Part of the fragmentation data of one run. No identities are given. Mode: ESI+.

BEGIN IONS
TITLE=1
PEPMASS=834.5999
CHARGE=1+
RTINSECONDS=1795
86.0141 7
124.9710 2
146.9140 4
184.0141 100
629.6011 2
651.5410 20
775.5950 9
END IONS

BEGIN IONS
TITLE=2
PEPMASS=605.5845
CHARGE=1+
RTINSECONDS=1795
299.2581 8
300.3670 16
301.2810 10
346.3401 7
347.3521 18
348.3650 14
439.2661 33
495.2950 100
551.3600 51
572.5480 27
END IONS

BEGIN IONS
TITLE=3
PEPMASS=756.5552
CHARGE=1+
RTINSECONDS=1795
86.1151 3
184.0840 100
185.0271 31
186.0291 11
570.6331 11
END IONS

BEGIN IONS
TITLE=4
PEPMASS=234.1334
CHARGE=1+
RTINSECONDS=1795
54.9310 18
71.0190 17
83.0090 16
89.0870 15
111.0400 58
147.0311 13
155.0981 75
173.1480 99
198.9491 15
217.1010 100
END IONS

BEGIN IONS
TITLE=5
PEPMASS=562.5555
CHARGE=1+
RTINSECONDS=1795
224.2361 5
236.1680 52
238.2710 9
250.2080 100
252.1090 6
254.2260 8
264.2591 56
268.2220 18
278.2650 4
544.6431 8
END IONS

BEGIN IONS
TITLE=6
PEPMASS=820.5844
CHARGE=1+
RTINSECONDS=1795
86.0380 7
146.9421 6
184.0511 100
185.1820 3
615.6321 3
637.6010 7
761.6100 21
END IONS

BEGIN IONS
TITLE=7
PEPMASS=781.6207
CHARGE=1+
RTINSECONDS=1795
86.0451 18
146.9530 39
147.8860 3
184.0511 100
185.0621 12
575.5131 3
576.5471 26
597.5120 10
598.5970 93
722.5560 62
END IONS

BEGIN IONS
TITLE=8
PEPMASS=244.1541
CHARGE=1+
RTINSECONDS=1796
54.9650 68
72.9721 23
83.0070 100
112.0031 4
129.9970 4
160.0440 27
188.0770 7
216.0710 8
226.1520 6
233.9830 5
END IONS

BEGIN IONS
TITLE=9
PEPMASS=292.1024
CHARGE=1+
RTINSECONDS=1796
56.9500 69
74.0490 100
103.0351 43
104.9941 69
120.8830 89
122.0060 44
135.9860 52
148.9321 50
179.0050 60
196.9001 55
END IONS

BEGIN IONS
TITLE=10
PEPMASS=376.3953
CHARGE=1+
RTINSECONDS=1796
90.9961 24
95.1330 67
110.9831 34
135.1071 47
146.9640 79
149.0711 58
161.1210 100
175.0750 57
215.2740 38
243.2891 28
END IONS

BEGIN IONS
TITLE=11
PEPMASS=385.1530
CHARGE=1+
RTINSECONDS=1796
167.0370 43
223.1230 39
225.1711 100
225.9540 60
226.9020 72
227.2450 71
238.9781 38
241.0150 59
301.0000 55
331.1890 44
END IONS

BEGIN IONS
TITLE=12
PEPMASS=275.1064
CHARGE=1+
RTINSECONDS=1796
56.9540 17
95.0810 18
104.9891 100
109.1060 20
135.0851 16
148.9870 16
163.0750 14
197.0460 54
201.1180 16
257.1600 34
END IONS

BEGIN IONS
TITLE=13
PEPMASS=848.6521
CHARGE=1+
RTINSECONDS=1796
146.8720 3
184.0170 100
643.6440 3
665.5991 12
789.5781 13
END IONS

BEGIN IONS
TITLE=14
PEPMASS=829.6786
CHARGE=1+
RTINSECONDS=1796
86.0441 5
184.0260 100
185.0621 10
186.0600 2
646.5300 7
649.7150 10
667.6840 2
770.5810 3
829.6750 6
END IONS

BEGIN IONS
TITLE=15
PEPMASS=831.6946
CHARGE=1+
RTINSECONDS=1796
86.0790 9
125.0020 3
146.9701 5
184.0811 100
185.0410 7
626.4660 3
647.5760 3
648.6301 32
772.4750 5
772.7800 5
END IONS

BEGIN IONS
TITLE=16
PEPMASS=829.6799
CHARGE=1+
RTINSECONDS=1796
86.0070 8
146.8981 10
184.0811 100
185.1280 16
186.0481 5
570.6320 3
625.5920 5
647.4520 56
650.7190 7
771.5940 18
END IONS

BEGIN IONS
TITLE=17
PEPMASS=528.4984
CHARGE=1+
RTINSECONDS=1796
100.0770 2
102.0680 100
104.0520 20
184.0240 25
311.0821 3
443.6911 3
472.2881 3
510.3231 4
END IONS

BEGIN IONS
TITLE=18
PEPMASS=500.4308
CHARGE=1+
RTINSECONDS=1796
56.0310 5
58.9330 5
71.0961 2
74.0670 100
185.1530 3
203.0760 15
356.7810 3
429.2450 2
441.0630 2
444.2130 13
END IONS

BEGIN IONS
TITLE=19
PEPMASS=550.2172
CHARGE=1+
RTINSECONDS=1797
222.0460 15
240.1160 17
241.0201 20
384.4730 43
384.9211 100
426.8541 84
441.2610 26
468.8420 39
497.2410 53
510.9890 25
END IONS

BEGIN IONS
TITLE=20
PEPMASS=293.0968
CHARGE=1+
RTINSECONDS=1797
56.9070 8
58.9160 11
68.9890 8
71.0800 6
95.0491 9
101.0331 66
122.9500 100
148.9111 28
193.1010 6
196.9831 12
END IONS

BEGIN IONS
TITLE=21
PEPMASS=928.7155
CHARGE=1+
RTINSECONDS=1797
85.9731 5
184.1210 100
252.3140 6
264.2300 77
282.2450 7
586.5130 7
588.7170 5
604.6230 11
END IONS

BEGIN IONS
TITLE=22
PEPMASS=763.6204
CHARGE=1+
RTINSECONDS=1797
86.0880 4
184.0161 100
185.0300 27
186.0840 16
286.2700 3
622.6450 3
639.6290 6
END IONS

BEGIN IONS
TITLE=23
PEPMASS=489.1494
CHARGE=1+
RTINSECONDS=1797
72.8980 17
104.9270 100
123.0060 71
149.0310 15
377.0760 41
400.9940 72
411.0860 61
418.9570 66
433.2010 23
471.3350 14
END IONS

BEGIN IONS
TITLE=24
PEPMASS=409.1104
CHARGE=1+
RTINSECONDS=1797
56.9990 4
68.9241 4
71.0930 7
97.0760 7
123.1300 6
228.9310 100
230.9241 4
271.0620 85
348.9940 7
373.3690 4
END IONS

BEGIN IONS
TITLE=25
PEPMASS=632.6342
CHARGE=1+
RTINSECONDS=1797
262.2350 11
264.2931 100
282.2730 21
335.1081 4
354.7620 4
383.0331 6
424.9060 6
466.7701 4
508.8491 5
550.9890 5
END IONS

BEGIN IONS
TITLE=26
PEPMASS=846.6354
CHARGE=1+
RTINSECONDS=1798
71.0880 3
86.0861 18
146.9300 12
184.1001 100
185.0621 8
641.5830 8
641.9230 3
663.5900 33
787.6470 75
END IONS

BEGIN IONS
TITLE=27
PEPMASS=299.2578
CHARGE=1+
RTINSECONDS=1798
56.9660 100
57.9871 31
69.0681 23
71.0400 38
72.0490 17
81.0890 16
84.9611 24
86.0270 33
95.0990 28
123.0451 21
END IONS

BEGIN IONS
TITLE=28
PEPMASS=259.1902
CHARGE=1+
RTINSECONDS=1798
56.9991 47
95.0141 48
99.0910 55
109.1280 49
110.9751 100
122.9990 91
146.9931 57
175.1640 93
203.0680 75
217.1680 66
END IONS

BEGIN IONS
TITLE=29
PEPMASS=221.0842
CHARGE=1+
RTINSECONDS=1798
56.9390 6
72.9830 18
75.0041 6
91.0431 16
93.0650 9
121.1100 4
149.0470 100
176.9710 7
205.1360 4
209.0340 7
END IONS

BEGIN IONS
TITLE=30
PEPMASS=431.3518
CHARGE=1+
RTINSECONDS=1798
70.9640 22
73.0550 24
85.0400 18
151.1160 46
165.0710 39
167.0540 100
189.1370 17
203.1150 18
207.0820 26
361.0090 52
END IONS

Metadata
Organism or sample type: Homo sapiens
MS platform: Orbitrap Eclipse
Preparation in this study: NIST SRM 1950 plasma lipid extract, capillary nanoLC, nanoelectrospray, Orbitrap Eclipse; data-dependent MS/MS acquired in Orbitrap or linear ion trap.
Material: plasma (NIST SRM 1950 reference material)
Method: MS/MS in quadrupole linear ion trap
Title: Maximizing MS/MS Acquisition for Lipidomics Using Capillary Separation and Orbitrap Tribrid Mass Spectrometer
